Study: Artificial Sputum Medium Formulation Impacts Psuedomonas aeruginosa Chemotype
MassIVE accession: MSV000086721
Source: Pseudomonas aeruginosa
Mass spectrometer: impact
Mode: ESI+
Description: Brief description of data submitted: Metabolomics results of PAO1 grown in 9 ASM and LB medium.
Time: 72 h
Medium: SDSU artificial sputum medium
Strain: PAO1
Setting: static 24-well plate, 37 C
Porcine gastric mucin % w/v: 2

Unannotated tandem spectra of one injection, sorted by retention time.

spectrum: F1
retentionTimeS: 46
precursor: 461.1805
mz_array: [117.0536, 127.0490, 136.0607, 137.0598, 210.0794, 252.1090]
intensity_array: [64, 41, 999, 82, 153, 209]

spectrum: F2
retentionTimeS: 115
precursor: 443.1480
mz_array: [112.0504, 124.0865, 156.0118, 186.0321, 233.0673, 234.0705, 254.0996, 441.1412]
intensity_array: [46, 82, 59, 121, 999, 148, 116, 85]

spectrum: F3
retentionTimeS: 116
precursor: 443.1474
mz_array: [108.0444, 124.0865, 186.0314, 204.0436, 233.0671, 234.0698, 254.1014, 441.1460]
intensity_array: [128, 113, 214, 57, 999, 95, 49, 148]

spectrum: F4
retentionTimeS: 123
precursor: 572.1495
mz_array: [70.0664, 97.0292, 112.0497, 136.0644, 152.0567, 153.0553, 155.0798, 173.1313, 268.1240, 285.1666, 286.1361, 326.1479, 428.7055, 570.2726]
intensity_array: [53, 80, 185, 85, 999, 96, 86, 57, 62, 61, 112, 53, 67, 80]

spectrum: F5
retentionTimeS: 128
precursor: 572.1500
mz_array: [72.0812, 81.0345, 135.0276, 143.0826, 152.0563, 153.0556, 161.0610, 172.0797, 313.2756, 428.2023, 428.7031, 513.7352, 569.7803, 570.2773]
intensity_array: [66, 120, 181, 98, 999, 129, 95, 76, 61, 120, 156, 78, 70, 74]

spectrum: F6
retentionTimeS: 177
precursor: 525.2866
mz_array: [70.0653, 120.0807, 126.0603, 131.0755, 133.0137, 136.0760, 200.9633, 217.9852, 233.1272, 302.1281, 401.1197, 457.1572, 508.1938, 525.2866]
intensity_array: [66, 94, 93, 55, 58, 89, 64, 54, 64, 56, 61, 68, 54, 999]

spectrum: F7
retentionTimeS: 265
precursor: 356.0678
mz_array: [144.1385, 179.0581, 181.0759, 207.0549, 208.0573, 219.0213, 237.0339, 244.0380, 253.0449, 255.0454, 255.0883, 256.9646, 273.0995, 274.9745]
intensity_array: [184, 299, 133, 999, 134, 780, 291, 146, 221, 132, 385, 168, 177, 125]

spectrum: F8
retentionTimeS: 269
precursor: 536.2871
mz_array: [161.0612, 197.0737, 210.0786, 211.0836, 236.0935, 237.0963, 250.0943, 282.0793, 282.1692, 289.1771, 300.0893, 364.1777, 521.2786, 536.2888]
intensity_array: [38, 50, 339, 59, 234, 61, 43, 41, 34, 58, 40, 47, 54, 999]

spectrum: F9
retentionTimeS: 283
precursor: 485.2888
mz_array: [158.0817, 159.1170, 199.1461, 209.1303, 225.1637, 227.1428, 229.1570, 319.2419, 337.2511, 338.2535, 412.2837, 413.2868, 430.2933, 470.2877]
intensity_array: [99, 115, 112, 210, 95, 177, 80, 181, 575, 153, 999, 295, 283, 111]

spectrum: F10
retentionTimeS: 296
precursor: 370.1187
mz_array: [146.0225, 162.0539, 174.0538, 175.0565, 197.0702, 198.0733, 209.0701, 210.0739, 352.1091, 353.1087, 370.1185]
intensity_array: [40, 295, 751, 83, 945, 196, 999, 171, 262, 75, 251]

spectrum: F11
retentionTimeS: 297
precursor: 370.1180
mz_array: [162.0545, 174.0541, 175.0571, 197.0694, 198.0741, 209.0701, 210.0743, 352.1103, 353.1093, 370.1177]
intensity_array: [412, 999, 117, 780, 147, 872, 122, 228, 53, 117]

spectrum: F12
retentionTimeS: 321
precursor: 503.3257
mz_array: [210.0749, 242.1523, 244.1687, 245.1716, 260.1629, 261.1667]
intensity_array: [43, 65, 999, 214, 845, 160]

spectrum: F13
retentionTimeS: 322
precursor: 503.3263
mz_array: [210.0771, 242.1533, 244.1681, 245.1716, 260.1636, 261.1667]
intensity_array: [65, 79, 999, 238, 961, 145]

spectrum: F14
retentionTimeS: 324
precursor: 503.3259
mz_array: [210.0777, 242.1527, 244.1681, 245.1715, 260.1629, 261.1666]
intensity_array: [57, 58, 999, 168, 795, 140]

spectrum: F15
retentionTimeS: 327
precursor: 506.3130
mz_array: [182.0808, 210.0779, 211.0827, 212.0918, 236.0933, 244.1688, 250.1097, 251.1153, 277.2162, 295.2257, 449.2439, 450.2451, 491.2904, 506.3141]
intensity_array: [43, 416, 62, 184, 149, 52, 101, 42, 44, 68, 128, 56, 58, 999]

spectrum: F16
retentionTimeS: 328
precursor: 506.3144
mz_array: [197.0697, 210.0778, 211.0831, 212.0943, 213.0939, 236.0923, 250.1100, 251.1166, 277.2165, 295.2247, 449.2442, 450.2425, 491.2913, 506.3137]
intensity_array: [43, 420, 81, 162, 31, 183, 115, 47, 51, 140, 97, 27, 52, 999]

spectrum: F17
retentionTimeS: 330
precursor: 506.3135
mz_array: [197.0690, 210.0772, 211.0833, 212.0911, 236.0944, 237.0965, 250.1102, 251.1151, 277.2142, 295.2264, 449.2442, 450.2467, 491.2913, 506.3133]
intensity_array: [59, 482, 51, 158, 158, 28, 130, 58, 43, 117, 166, 41, 63, 999]

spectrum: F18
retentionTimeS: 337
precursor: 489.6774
mz_array: [268.0967, 269.1013, 280.0609, 305.0808, 314.0868, 319.0954, 328.1016, 333.1110, 334.1140, 342.1167, 343.1212, 370.0962, 489.6777]
intensity_array: [279, 49, 58, 118, 112, 377, 183, 999, 98, 519, 79, 51, 156]

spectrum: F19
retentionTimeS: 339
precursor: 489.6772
mz_array: [268.0967, 269.0994, 305.0791, 314.0857, 319.0952, 328.1012, 333.1108, 334.1150, 342.1157, 343.1215, 489.6778]
intensity_array: [243, 44, 122, 116, 276, 306, 999, 82, 554, 59, 152]

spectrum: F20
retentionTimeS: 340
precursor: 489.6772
mz_array: [268.0953, 269.0989, 305.0801, 314.0853, 319.0963, 328.1009, 333.1108, 334.1113, 342.1160, 343.1185, 370.0956, 489.6777]
intensity_array: [303, 65, 172, 185, 324, 283, 999, 76, 583, 90, 62, 156]

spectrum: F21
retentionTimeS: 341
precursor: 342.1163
mz_array: [71.0863, 83.0851, 184.1127, 184.2051, 186.2204, 200.2001, 202.2156, 212.1074, 215.9953, 240.2317, 268.0966, 269.1006, 326.0446, 340.3558]
intensity_array: [62, 57, 49, 138, 304, 229, 86, 71, 58, 68, 515, 172, 61, 999]

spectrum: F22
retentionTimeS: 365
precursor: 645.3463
mz_array: [162.0770, 183.0982, 211.1301, 313.2715, 315.1062, 316.1092, 333.1180, 353.2292, 354.2292, 475.2076, 499.2867, 500.2899, 503.2542, 645.3462]
intensity_array: [40, 68, 31, 20, 183, 38, 37, 313, 53, 51, 147, 25, 21, 999]

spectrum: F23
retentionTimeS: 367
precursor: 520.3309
mz_array: [150.0998, 197.0731, 210.0782, 211.0838, 212.0946, 236.0943, 250.1100, 251.1163, 260.1673, 277.2137, 429.1515, 463.2585, 505.3094, 520.3303]
intensity_array: [29, 41, 286, 103, 115, 74, 42, 27, 46, 85, 26, 181, 74, 999]

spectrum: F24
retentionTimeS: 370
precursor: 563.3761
mz_array: [127.0396, 210.0764, 253.1098, 260.1597, 305.1500, 351.6664, 353.0882, 353.3483, 391.0349, 500.0501, 515.0959, 519.3492, 553.6184, 563.3764]
intensity_array: [17, 14, 15, 15, 17, 15, 13, 18, 20, 15, 14, 14, 13, 999]

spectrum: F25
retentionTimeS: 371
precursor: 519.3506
mz_array: [182.0857, 210.0772, 211.0843, 212.0937, 236.0945, 250.1107, 251.1084, 278.2192, 282.2806, 309.2407, 365.1821, 463.2578, 517.2646, 519.3510]
intensity_array: [20, 179, 44, 75, 55, 35, 24, 19, 20, 24, 22, 49, 61, 999]

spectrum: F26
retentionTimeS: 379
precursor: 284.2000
mz_array: [146.0587, 147.0673, 159.0671, 160.0748, 172.0734, 174.0555, 175.0629, 176.0719, 186.0543, 188.0677, 198.0899, 212.1056, 266.0323, 284.2014]
intensity_array: [227, 232, 871, 125, 289, 186, 999, 166, 280, 145, 155, 137, 103, 858]

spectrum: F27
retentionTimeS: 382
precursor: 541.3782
mz_array: [270.1832, 271.1879, 272.1992, 273.2032]
intensity_array: [999, 222, 725, 109]

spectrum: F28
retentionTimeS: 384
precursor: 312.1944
mz_array: [93.0684, 146.0599, 158.0605, 160.0793, 184.0745, 186.0549, 200.1051, 201.0737, 202.0866, 209.1160, 210.0826, 210.1218, 268.0990, 312.1960]
intensity_array: [64, 68, 455, 65, 305, 999, 69, 70, 66, 68, 130, 64, 280, 387]

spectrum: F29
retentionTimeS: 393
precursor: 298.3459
mz_array: [126.0192, 158.1895, 159.0676, 160.0726, 168.0789, 172.0756, 173.0807, 184.0742, 185.0807, 186.0856, 186.2195, 209.0832, 296.2007, 298.3463]
intensity_array: [75, 113, 588, 183, 57, 260, 180, 366, 950, 509, 155, 81, 59, 999]

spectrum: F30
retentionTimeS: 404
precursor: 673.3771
mz_array: [169.0453, 211.1293, 315.1042, 316.1080, 333.1151, 357.1890, 381.2599, 382.2629, 383.2658, 503.2461, 504.2496, 527.3185, 528.3225, 673.3770]
intensity_array: [18, 50, 240, 33, 34, 27, 269, 81, 14, 116, 25, 129, 30, 999]

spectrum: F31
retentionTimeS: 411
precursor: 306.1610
mz_array: [70.0647, 82.9771, 96.0891, 136.0358, 175.0634, 184.0722, 193.0293, 195.0228, 208.0323, 209.0418, 235.0613, 287.1843, 304.1428, 306.1610]
intensity_array: [117, 60, 89, 56, 86, 83, 117, 64, 82, 95, 57, 65, 66, 999]

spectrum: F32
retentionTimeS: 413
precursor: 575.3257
mz_array: [124.0861, 176.1420, 186.0323, 192.1369, 256.0986, 257.1015, 279.2298, 361.1659, 452.2473]
intensity_array: [54, 168, 75, 49, 999, 141, 87, 93, 41]

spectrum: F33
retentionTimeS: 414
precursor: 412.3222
mz_array: [72.0813, 84.0813, 91.0534, 110.1030, 147.0736, 161.9939, 173.0552, 211.0854, 300.1929, 320.2568, 321.2603, 328.6954, 368.2550, 412.3206]
intensity_array: [133, 151, 60, 60, 64, 71, 59, 150, 144, 584, 186, 85, 59, 999]

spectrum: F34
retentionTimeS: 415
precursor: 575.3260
mz_array: [124.0867, 156.0104, 176.1425, 192.1365, 197.1541, 256.0990, 257.1009, 279.2313, 361.1691, 372.2909]
intensity_array: [59, 41, 160, 41, 61, 999, 137, 100, 111, 49]

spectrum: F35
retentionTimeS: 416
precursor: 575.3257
mz_array: [124.0862, 176.1426, 186.0304, 192.1383, 197.1536, 256.0991, 257.1019, 258.0964, 279.2310, 361.1681, 372.2906, 452.2448]
intensity_array: [94, 180, 85, 50, 41, 999, 126, 49, 69, 184, 49, 59]

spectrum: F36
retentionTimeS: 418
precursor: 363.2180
mz_array: [73.0274, 77.0044, 85.0994, 105.0001, 106.9956, 177.0206, 184.2066, 185.2105, 187.2268, 195.0335, 324.3625, 325.3728, 361.3413]
intensity_array: [118, 49, 96, 999, 79, 185, 110, 48, 56, 78, 70, 45, 65]

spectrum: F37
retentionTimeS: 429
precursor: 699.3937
mz_array: [169.0450, 211.1290, 315.1036, 316.1086, 333.1161, 357.1863, 407.2755, 408.2809, 503.2484, 504.2480, 553.3339, 554.3383, 699.3929]
intensity_array: [18, 66, 189, 30, 24, 18, 259, 49, 112, 18, 110, 35, 999]

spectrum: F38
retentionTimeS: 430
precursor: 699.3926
mz_array: [169.0457, 211.1308, 315.1035, 316.1077, 333.1151, 357.1888, 407.2763, 408.2783, 503.2465, 504.2487, 553.3368, 554.3400, 697.4084, 699.3935]
intensity_array: [14, 44, 198, 29, 42, 35, 294, 59, 109, 40, 114, 36, 13, 999]

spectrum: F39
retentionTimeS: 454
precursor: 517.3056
mz_array: [171.1379, 300.0883, 301.0955, 313.0978, 314.1039, 341.1298, 355.1445, 385.1901, 399.2042, 401.1873, 481.2862, 482.2888, 499.2942, 500.2979]
intensity_array: [102, 177, 171, 179, 108, 154, 103, 168, 112, 94, 999, 349, 477, 214]

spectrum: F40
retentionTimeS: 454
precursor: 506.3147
mz_array: [182.0839, 197.0684, 210.0782, 211.0858, 212.0939, 236.0940, 277.2253, 295.2265, 446.3012, 449.2489, 450.2556, 491.2917, 504.3077, 506.3151]
intensity_array: [64, 73, 613, 141, 155, 230, 124, 117, 63, 113, 82, 64, 82, 999]

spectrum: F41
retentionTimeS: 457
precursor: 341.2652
mz_array: [83.0859, 95.0869, 107.0859, 123.0473, 145.0985, 156.8928, 168.0712, 175.0627, 188.0695, 213.1196, 225.0188, 237.2242, 240.2352, 341.2651]
intensity_array: [59, 56, 53, 50, 72, 54, 56, 76, 96, 57, 57, 53, 78, 999]

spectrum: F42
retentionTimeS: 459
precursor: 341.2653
mz_array: [95.0843, 111.0798, 121.0107, 123.0102, 124.1111, 144.0800, 149.0232, 186.2200, 210.0802, 240.2330, 268.1776, 280.0995, 324.2149, 341.2662]
intensity_array: [79, 72, 63, 61, 83, 62, 73, 116, 183, 178, 61, 83, 65, 999]

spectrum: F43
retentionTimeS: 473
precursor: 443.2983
mz_array: [72.0813, 113.0582, 115.9728, 123.0803, 139.0731, 145.1290, 168.0814, 191.0893, 203.1900, 211.0832, 274.1823, 286.1786, 369.3368, 443.2968]
intensity_array: [19, 18, 20, 21, 27, 22, 19, 18, 21, 26, 16, 26, 21, 999]

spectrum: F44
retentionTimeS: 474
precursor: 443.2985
mz_array: [147.1195, 151.1474, 152.0737, 163.0719, 164.9285, 166.0565, 198.0795, 209.0737, 233.1180, 242.1676, 286.1812, 307.0960, 424.3263, 443.2972]
intensity_array: [25, 26, 23, 28, 36, 26, 34, 39, 34, 24, 28, 27, 33, 999]

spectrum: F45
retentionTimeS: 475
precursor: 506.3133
mz_array: [137.0970, 197.0710, 210.0775, 211.0836, 212.0934, 236.0914, 250.1109, 295.2244, 311.1764, 449.2411, 450.2487, 491.2935, 492.2971, 506.3144]
intensity_array: [45, 119, 652, 173, 263, 134, 120, 138, 66, 195, 49, 124, 62, 999]

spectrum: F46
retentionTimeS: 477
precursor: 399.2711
mz_array: [81.0700, 96.0783, 111.0484, 116.0776, 147.0966, 204.1315, 216.1159, 218.1389, 227.1280, 248.0285, 381.3229, 397.2177, 397.4563, 399.2709]
intensity_array: [34, 33, 47, 30, 28, 25, 30, 24, 27, 27, 25, 28, 36, 999]

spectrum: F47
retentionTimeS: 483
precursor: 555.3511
mz_array: [169.0468, 187.0564, 211.1294, 212.1343, 239.1615, 240.1639, 260.1627, 357.1875, 358.1877, 385.2211, 386.2232, 409.2931, 410.2955, 555.3510]
intensity_array: [57, 51, 194, 10, 96, 23, 21, 214, 16, 71, 19, 250, 64, 999]

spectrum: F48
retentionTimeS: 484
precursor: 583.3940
mz_array: [79.0538, 199.1662, 210.0819, 273.0678, 282.1724, 309.0949, 311.9289, 447.2862, 525.8989, 543.9055, 561.9175, 581.2974, 581.3372, 583.3948]
intensity_array: [21, 18, 39, 19, 26, 29, 20, 22, 37, 32, 24, 28, 20, 999]

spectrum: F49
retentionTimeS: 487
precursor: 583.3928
mz_array: [117.0914, 171.1135, 184.0728, 260.1640, 272.2015, 276.1513, 328.2671, 337.1312, 524.2208, 525.8909, 526.9054, 544.8737, 581.3210, 583.3908]
intensity_array: [56, 31, 42, 46, 30, 32, 47, 31, 35, 52, 49, 34, 31, 999]

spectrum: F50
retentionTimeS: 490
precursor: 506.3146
mz_array: [182.0820, 197.0687, 210.0788, 211.0848, 212.0932, 236.0936, 250.1088, 277.2114, 295.2267, 449.2445, 450.2458, 491.2995, 492.2954, 506.3124]
intensity_array: [40, 43, 346, 174, 108, 156, 47, 43, 49, 166, 42, 31, 49, 999]

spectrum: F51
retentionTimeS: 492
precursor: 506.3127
mz_array: [182.0820, 197.0698, 210.0772, 211.0840, 212.0919, 236.0928, 250.1099, 277.2143, 295.2239, 449.2426, 450.2472, 491.2873, 492.2964, 506.3131]
intensity_array: [43, 70, 282, 114, 122, 185, 69, 74, 52, 171, 36, 39, 46, 999]

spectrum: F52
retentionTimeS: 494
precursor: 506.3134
mz_array: [197.0697, 210.0769, 211.0842, 212.0923, 236.0931, 250.1082, 251.1159, 277.2142, 295.2250, 449.2444, 450.2493, 491.2917, 492.2985, 506.3134]
intensity_array: [66, 335, 129, 86, 127, 70, 68, 56, 103, 114, 44, 73, 43, 999]

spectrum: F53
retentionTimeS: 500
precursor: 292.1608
mz_array: [159.0677, 160.0723, 163.0991, 173.0819, 186.0914, 221.1294, 255.1234, 256.1513, 292.1623]
intensity_array: [999, 49, 49, 118, 44, 92, 48, 107, 103]

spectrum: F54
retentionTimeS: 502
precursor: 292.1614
mz_array: [159.0674, 160.0675, 160.0820, 173.0814, 176.0797, 178.0730, 221.1273, 228.1422, 242.1517, 255.1223, 256.1519, 270.1486, 276.1587, 278.1471]
intensity_array: [999, 82, 70, 95, 77, 67, 96, 54, 88, 67, 63, 53, 61, 57]

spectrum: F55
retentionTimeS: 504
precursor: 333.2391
mz_array: [109.0986, 195.0891, 224.1266, 333.2415]
intensity_array: [42, 140, 999, 613]

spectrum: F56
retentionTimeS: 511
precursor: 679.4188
mz_array: [89.0634, 210.0776, 325.2092, 379.2871, 464.7583, 540.7800, 666.5503, 679.4186]
intensity_array: [6, 7, 16, 8, 6, 7, 6, 999]

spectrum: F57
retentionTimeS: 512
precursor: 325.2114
mz_array: [115.0793, 127.0738, 135.1174, 172.0315, 184.2058, 186.1851, 186.2223, 187.2249, 191.0368, 210.0761, 223.9826, 224.0800, 267.1247, 325.2087]
intensity_array: [364, 217, 353, 217, 277, 233, 918, 250, 266, 239, 310, 358, 282, 999]

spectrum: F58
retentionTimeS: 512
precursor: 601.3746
mz_array: [149.0563, 163.1119, 267.1223, 268.1292, 323.1842, 324.1872, 325.2102, 415.1770, 416.1772, 471.2378, 525.8928, 526.8986, 527.2985, 528.3104]
intensity_array: [115, 358, 999, 155, 792, 139, 326, 284, 85, 125, 176, 109, 225, 119]

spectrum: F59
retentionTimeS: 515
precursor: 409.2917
mz_array: [105.0096, 149.0622, 183.0634, 184.0735, 186.9939, 210.0775, 211.1320, 222.0358, 239.1611, 325.2064, 326.2118, 361.1985, 407.2777, 409.2925]
intensity_array: [74, 75, 96, 56, 54, 95, 55, 88, 90, 196, 131, 56, 98, 999]

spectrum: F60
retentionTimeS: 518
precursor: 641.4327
mz_array: [117.0932, 137.0180, 175.1321, 184.0722, 210.0741, 255.1503, 284.2669, 288.1952, 291.2143, 299.0848, 361.1413, 447.2975, 639.3120, 641.4357]
intensity_array: [23, 19, 39, 29, 20, 20, 27, 37, 19, 19, 21, 30, 20, 999]

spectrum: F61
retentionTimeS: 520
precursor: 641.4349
mz_array: [85.0273, 137.0602, 184.0724, 232.0626, 235.1267, 242.1942, 254.1453, 269.1352, 283.2631, 288.1933, 331.2173, 341.1270, 639.4174, 641.4343]
intensity_array: [22, 21, 45, 35, 19, 19, 25, 25, 65, 27, 38, 21, 44, 999]

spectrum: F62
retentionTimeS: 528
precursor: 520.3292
mz_array: [184.0734, 193.0851, 197.0715, 210.0769, 211.0850, 212.0955, 235.1702, 236.0933, 260.1577, 277.2177, 309.2413, 463.2563, 506.3096, 520.3320]
intensity_array: [62, 57, 100, 358, 104, 215, 59, 140, 59, 111, 79, 86, 98, 999]

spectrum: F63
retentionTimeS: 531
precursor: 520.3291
mz_array: [197.0714, 210.0771, 211.0874, 212.0964, 213.0659, 232.0577, 236.0935, 250.1089, 260.1666, 277.2153, 309.2387, 463.2603, 505.3019, 520.3297]
intensity_array: [195, 468, 194, 160, 67, 95, 192, 159, 106, 109, 114, 108, 220, 999]

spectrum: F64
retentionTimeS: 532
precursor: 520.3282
mz_array: [210.0759, 211.0854, 212.0910, 236.0929, 250.1089, 251.1190, 260.1609, 277.2141, 309.2404, 311.2465, 463.2615, 518.3123, 518.3408, 520.3291]
intensity_array: [467, 229, 117, 249, 134, 61, 93, 93, 122, 49, 81, 55, 99, 999]

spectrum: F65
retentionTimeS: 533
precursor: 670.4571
mz_array: [117.0899, 167.0081, 186.1229, 198.0711, 210.0764, 254.0430, 283.2657, 361.2136, 389.2520, 505.3367, 564.3793, 621.4141, 668.6208, 670.4557]
intensity_array: [37, 26, 22, 32, 24, 28, 22, 48, 27, 52, 54, 25, 32, 999]

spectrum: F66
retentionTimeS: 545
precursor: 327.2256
mz_array: [71.0864, 98.1057, 98.9834, 172.0689, 175.0159, 176.0188, 184.2017, 186.2211, 187.2259, 255.1209, 268.2624, 273.9660, 284.2789, 327.2272]
intensity_array: [361, 250, 577, 294, 294, 233, 266, 661, 355, 555, 233, 250, 272, 999]

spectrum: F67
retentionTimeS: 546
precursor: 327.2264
mz_array: [93.0713, 109.1009, 123.1171, 127.1074, 138.0872, 153.0499, 186.2204, 187.2231, 209.0508, 209.0761, 252.0738, 269.9629, 299.1091, 327.2273]
intensity_array: [189, 166, 173, 166, 147, 151, 999, 309, 177, 151, 230, 162, 143, 878]

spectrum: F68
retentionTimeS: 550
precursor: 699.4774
mz_array: [107.0878, 136.0836, 157.1022, 180.8876, 184.0734, 197.0769, 260.1640, 313.1227, 389.2541, 505.3115, 506.3434, 579.5078, 621.4120, 699.4767]
intensity_array: [27, 23, 38, 22, 124, 36, 28, 27, 26, 27, 26, 24, 24, 999]

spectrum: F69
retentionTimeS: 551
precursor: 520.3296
mz_array: [107.0838, 112.0824, 210.0779, 211.0858, 212.0923, 236.0933, 237.1003, 250.1101, 251.1127, 277.2170, 313.2770, 463.2582, 505.3062, 520.3295]
intensity_array: [62, 64, 383, 193, 213, 154, 61, 66, 74, 155, 51, 162, 73, 999]

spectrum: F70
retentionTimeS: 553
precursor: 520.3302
mz_array: [197.0710, 210.0785, 211.0856, 212.0912, 235.0917, 236.0954, 250.1087, 251.1179, 277.2155, 309.2446, 381.2952, 463.2537, 506.3073, 520.3308]
intensity_array: [57, 301, 196, 147, 45, 90, 165, 47, 53, 63, 74, 169, 49, 999]

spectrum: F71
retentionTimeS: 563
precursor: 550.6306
mz_array: [185.0786, 212.0954, 264.2659, 298.3480, 307.1036, 314.2156, 363.1772, 377.1934, 419.2311, 467.2034, 509.2744, 511.2917, 548.3683, 550.6287]
intensity_array: [38, 20, 21, 22, 17, 32, 36, 23, 19, 19, 21, 20, 20, 999]

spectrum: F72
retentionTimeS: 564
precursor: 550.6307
mz_array: [167.0672, 185.0800, 251.0939, 264.2688, 282.2727, 298.3463, 307.1133, 314.2180, 363.1709, 439.2282, 440.2275, 491.3355, 511.3035, 550.6281]
intensity_array: [22, 53, 20, 46, 20, 25, 29, 19, 21, 31, 18, 21, 28, 999]

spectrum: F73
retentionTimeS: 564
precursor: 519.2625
mz_array: [161.1013, 197.0723, 205.0569, 278.1405, 307.1795, 308.1231, 363.1691, 418.2952, 463.2641, 463.3059, 517.2322, 517.3685, 517.4183, 519.2612]
intensity_array: [18, 19, 24, 22, 36, 32, 18, 18, 24, 27, 28, 29, 24, 999]

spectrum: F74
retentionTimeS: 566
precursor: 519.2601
mz_array: [94.0397, 121.0609, 123.0437, 139.0747, 165.0461, 181.0799, 226.0733, 233.1274, 251.0424, 311.1481, 352.1771, 445.3745, 450.3284, 519.2615]
intensity_array: [40, 35, 26, 28, 25, 24, 24, 23, 26, 24, 26, 32, 28, 999]

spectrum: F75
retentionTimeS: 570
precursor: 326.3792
mz_array: [104.0417, 104.9915, 131.0849, 181.0823, 186.2204, 187.2238, 210.0818, 223.9742, 257.1280, 267.1265, 268.1249, 307.1535, 310.3070, 326.3774]
intensity_array: [49, 43, 45, 41, 367, 74, 67, 53, 42, 56, 45, 51, 49, 999]

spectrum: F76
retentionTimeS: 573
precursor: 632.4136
mz_array: [133.0896, 134.0850, 211.0945, 294.1791, 308.1477, 344.1866, 461.2790, 516.3313, 519.2488, 572.3945, 573.3999, 574.3911, 630.3975, 632.4111]
intensity_array: [54, 42, 155, 44, 142, 89, 49, 48, 41, 227, 77, 62, 89, 999]

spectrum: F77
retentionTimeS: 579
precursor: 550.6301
mz_array: [138.0634, 165.0532, 166.0548, 183.0643, 185.0712, 252.2647, 264.2693, 282.2816, 288.1955, 298.3466, 366.1828, 419.2483, 489.3156, 550.6283]
intensity_array: [18, 21, 27, 49, 24, 18, 38, 33, 26, 24, 18, 21, 30, 999]

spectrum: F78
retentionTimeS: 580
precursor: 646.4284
mz_array: [232.0612, 234.1475, 241.1043, 260.1670, 262.1446, 263.1449, 280.1525, 474.2787, 525.8969, 534.3048, 586.4105, 587.4132, 589.3673, 646.4305]
intensity_array: [26, 161, 40, 32, 103, 29, 103, 65, 46, 74, 151, 42, 32, 999]

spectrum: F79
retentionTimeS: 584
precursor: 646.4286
mz_array: [223.0950, 234.1500, 262.1432, 263.1469, 278.1349, 280.1548, 414.2558, 474.2820, 534.3030, 586.4080, 587.4102, 590.4037, 644.4150, 646.4290]
intensity_array: [89, 44, 66, 40, 31, 92, 28, 109, 51, 204, 59, 47, 127, 999]

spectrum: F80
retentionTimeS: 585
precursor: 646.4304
mz_array: [189.1257, 216.1372, 234.1470, 244.1320, 262.1429, 280.1527, 414.2611, 474.2843, 475.2818, 534.3063, 535.3062, 586.4096, 587.4162, 646.4290]
intensity_array: [27, 51, 68, 52, 95, 74, 32, 55, 28, 33, 26, 211, 68, 999]

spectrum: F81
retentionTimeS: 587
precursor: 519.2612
mz_array: [108.0510, 123.0396, 232.0610, 242.1565, 260.1631, 308.1103, 351.1746, 363.1753, 366.1908, 428.2386, 479.2760, 517.3629, 517.3956, 519.2612]
intensity_array: [26, 30, 33, 51, 51, 43, 32, 29, 27, 28, 37, 49, 41, 999]

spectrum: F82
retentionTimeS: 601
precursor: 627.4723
mz_array: [102.0559, 233.1886, 308.2566, 309.2608, 377.2788, 378.2820, 525.8941, 627.4745]
intensity_array: [50, 186, 999, 254, 403, 90, 76, 248]

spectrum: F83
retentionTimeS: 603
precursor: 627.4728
mz_array: [102.0552, 233.1891, 234.1925, 308.2574, 309.2603, 377.2791, 378.2831, 525.8933, 627.4739]
intensity_array: [56, 162, 44, 999, 244, 496, 120, 48, 327]

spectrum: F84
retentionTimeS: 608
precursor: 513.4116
mz_array: [107.0878, 193.0792, 251.0426, 258.1476, 259.1510, 276.1615, 307.1044, 308.1078, 363.1711, 364.1735, 419.2333, 475.2979, 511.4008, 513.4127]
intensity_array: [8, 8, 23, 115, 19, 23, 43, 9, 89, 20, 21, 10, 52, 999]

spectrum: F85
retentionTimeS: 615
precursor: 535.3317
mz_array: [251.0460, 281.2922, 282.2787, 307.1093, 308.1104, 363.1720, 364.1754, 419.2334, 420.2377, 441.2218, 457.3523, 475.3002, 497.2789, 498.2844]
intensity_array: [166, 43, 130, 455, 92, 999, 217, 300, 102, 50, 63, 92, 302, 42]

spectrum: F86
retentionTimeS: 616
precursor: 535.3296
mz_array: [251.0455, 282.2796, 307.1082, 308.1120, 363.1713, 364.1757, 419.2334, 420.2378, 475.2980, 476.2988, 497.2809, 498.2888]
intensity_array: [190, 115, 546, 81, 999, 231, 304, 149, 77, 54, 269, 82]

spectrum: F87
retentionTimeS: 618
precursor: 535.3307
mz_array: [251.0463, 281.2964, 282.2772, 307.1074, 308.1131, 363.1712, 364.1731, 419.2348, 420.2381, 475.3002, 476.3028, 497.2776]
intensity_array: [105, 44, 93, 404, 71, 999, 167, 240, 93, 76, 47, 255]

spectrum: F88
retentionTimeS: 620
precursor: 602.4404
mz_array: [125.0761, 260.1617, 288.1957, 363.1697, 378.1906, 488.2954, 489.3031, 490.3143, 491.3285, 492.3328, 526.8879, 545.3577, 600.4271, 602.4392]
intensity_array: [23, 22, 22, 22, 51, 40, 34, 223, 36, 32, 25, 21, 163, 999]

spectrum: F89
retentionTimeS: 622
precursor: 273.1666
mz_array: [154.0937, 159.0662, 172.0752, 175.0622, 186.0545, 191.0590, 200.1075, 203.0853, 232.0639, 273.1665]
intensity_array: [48, 58, 54, 117, 48, 64, 51, 49, 107, 999]

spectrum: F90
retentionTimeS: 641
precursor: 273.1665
mz_array: [150.1270, 158.1162, 175.0603, 230.1407, 232.0616, 273.1664]
intensity_array: [55, 53, 279, 104, 165, 999]

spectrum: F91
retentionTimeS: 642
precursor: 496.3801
mz_array: [232.1330, 260.1634, 261.1666]
intensity_array: [326, 999, 180]
